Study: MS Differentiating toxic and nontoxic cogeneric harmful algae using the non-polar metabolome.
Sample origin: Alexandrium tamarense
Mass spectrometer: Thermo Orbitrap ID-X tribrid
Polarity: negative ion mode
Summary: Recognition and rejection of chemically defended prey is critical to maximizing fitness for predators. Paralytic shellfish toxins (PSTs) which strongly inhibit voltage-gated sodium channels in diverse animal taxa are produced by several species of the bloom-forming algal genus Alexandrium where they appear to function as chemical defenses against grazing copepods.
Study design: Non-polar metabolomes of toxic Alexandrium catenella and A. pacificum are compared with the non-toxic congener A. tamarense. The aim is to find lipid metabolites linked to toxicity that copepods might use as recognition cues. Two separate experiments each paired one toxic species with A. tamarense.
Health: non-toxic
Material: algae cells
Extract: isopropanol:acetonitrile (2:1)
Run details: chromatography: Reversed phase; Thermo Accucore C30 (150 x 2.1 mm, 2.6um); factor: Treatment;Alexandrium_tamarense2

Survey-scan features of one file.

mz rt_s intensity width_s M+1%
311.259 107 1.5e5 6 -
197.808 107 1.1e5 3 -
520.350 108 7.4e5 5 31
200.859 108 2.1e5 4 -
499.269 108 1.7e5 6 -
719.365 108 1.7e5 8 49
523.350 108 1.6e5 5 -
355.019 108 1.3e5 11 -
172.832 108 1.3e5 3 -
174.829 108 1.2e5 3 -
691.349 109 4.6e5 11 -
481.258 109 3.0e5 5 25
564.263 109 1.1e5 4 -
611.356 109 1.1e5 7 -
449.236 110 1.4e5 7 -
367.285 110 6.1e5 7 24
608.380 110 3.9e5 6 58
340.203 110 3.6e5 4 -
706.474 110 2.7e5 4 -
353.215 110 2.6e5 8 24
423.312 110 2.2e5 11 -
341.269 110 2.0e5 6 -
156.981 110 1.5e5 10 -
483.333 110 1.2e5 23 -
159.975 111 3.5e5 13 -
909.449 111 2.3e5 7 47
409.238 111 1.7e5 6 -
506.162 111 1.7e5 7 -
443.338 111 1.3e5 9 -
507.274 111 5.4e5 6 28
313.239 111 2.9e5 7 33
519.274 111 1.6e5 4 -
485.283 111 1.2e5 5 -
712.947 112 6.3e5 8 17
449.164 112 3.4e5 4 -
395.244 112 2.3e5 7 30
437.328 112 1.8e5 9 -
784.994 112 1.7e5 4 -
701.210 112 1.5e5 5 64
553.376 112 1.4e5 9 -
385.215 112 1.3e5 3 -
1044.651 112 1.2e5 2 -
297.244 112 7.4e5 11 20
423.236 112 2.9e5 7 -
418.263 112 2.4e5 4 26
861.434 112 2.4e5 6 -
458.236 112 1.4e5 6 -
376.270 112 1.3e5 4 -
733.380 112 1.2e5 6 -
671.199 113 1.4e5 6 -
673.338 113 1.3e5 6 -
257.213 113 1.1e5 9 -
874.605 114 3.9e5 4 46
637.372 114 1.3e5 7 -
823.542 114 5.1e5 7 57
1023.732 114 3.6e5 4 -
523.365 114 1.9e5 7 -
1263.360 114 1.3e5 4 94
869.548 115 6.5e5 6 44
477.126 115 2.4e5 4 -
919.414 115 2.2e5 4 68
397.238 115 2.0e5 4 -
859.519 115 1.6e5 6 -
443.244 115 1.5e5 3 -
629.225 115 1.4e5 5 -
427.286 115 4.9e5 4 28
353.269 115 3.8e5 10 34
395.153 115 2.5e5 5 -
635.435 115 1.6e5 3 -
367.231 116 5.1e5 3 25
307.195 116 4.8e5 5 15
581.300 116 1.9e5 6 -
963.386 116 1.8e5 3 -
737.172 116 1.7e5 6 56
1293.371 116 1.4e5 4 88
1049.533 116 1.4e5 14 -
483.274 116 4.9e5 6 33
383.223 116 3.5e5 4 -
716.895 116 3.3e5 8 -
170.833 116 2.4e5 2 -
1248.368 116 1.7e5 3 52
455.244 116 1.5e5 5 -
717.397 116 1.2e5 9 -
536.345 117 6.2e5 6 32
402.114 117 1.9e5 4 -
417.211 117 1.6e5 9 -
630.301 117 1.6e5 3 -
859.449 117 1.4e5 15 -
425.270 117 1.3e5 4 -
541.376 117 1.2e5 20 -
475.347 117 1.1e5 8 -
1299.540 117 1.8e5 4 108
264.161 117 1.3e5 8 -
1158.551 118 5.7e5 3 101
173.435 118 1.9e5 16 -
259.002 118 1.3e5 10 -
828.567 119 3.9e5 4 54
762.553 119 3.7e5 4 56
411.312 119 3.5e5 22 34
547.380 119 2.8e5 4 58
